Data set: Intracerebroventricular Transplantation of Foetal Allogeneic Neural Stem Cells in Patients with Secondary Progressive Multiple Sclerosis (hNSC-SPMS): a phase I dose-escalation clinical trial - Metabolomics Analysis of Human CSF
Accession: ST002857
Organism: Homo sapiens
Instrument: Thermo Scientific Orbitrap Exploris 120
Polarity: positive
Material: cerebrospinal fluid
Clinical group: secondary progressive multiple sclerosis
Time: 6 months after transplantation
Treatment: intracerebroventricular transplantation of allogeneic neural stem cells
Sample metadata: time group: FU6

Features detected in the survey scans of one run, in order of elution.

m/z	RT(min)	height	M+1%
630.4792	2.53	1.5e5	-
561.1287	2.53	1.1e5	-
622.3901	2.53	9.1e4	47
619.9125	2.53	7.5e4	-
304.8943	2.53	5.6e4	-
692.8356	2.53	5.0e4	-
567.8923	2.53	4.6e4	-
105.9537	2.54	2.6e5	-
420.8851	2.54	1.2e5	-
621.0778	2.54	1.0e5	42
591.4085	2.54	2.0e5	28
586.4530	2.54	1.2e5	-
597.8994	2.54	9.0e4	-
600.3770	2.54	7.6e4	69
171.1492	2.54	6.9e4	-
551.3558	2.54	6.6e4	-
141.1023	2.54	6.1e4	-
561.1109	2.55	5.4e5	44
303.2530	2.55	4.3e5	-
285.2425	2.55	3.3e5	20
931.2045	2.55	1.8e5	-
145.9792	2.55	1.8e5	-
507.3294	2.55	1.4e5	30
933.2043	2.55	1.3e5	43
147.9774	2.55	1.0e5	-
651.1251	2.55	9.6e4	47
919.1515	2.55	7.4e4	48
220.1164	2.55	6.3e4	-
427.2207	2.55	5.5e4	-
556.1557	2.55	4.5e4	-
618.1017	2.55	3.6e5	46
623.0573	2.55	3.0e5	44
547.3820	2.55	1.9e5	25
463.3033	2.55	1.9e5	34
691.0445	2.55	1.8e5	-
118.0864	2.55	1.7e5	-
776.2326	2.55	1.3e5	75
542.4267	2.55	1.1e5	-
713.0267	2.55	1.1e5	-
783.1669	2.55	1.1e5	60
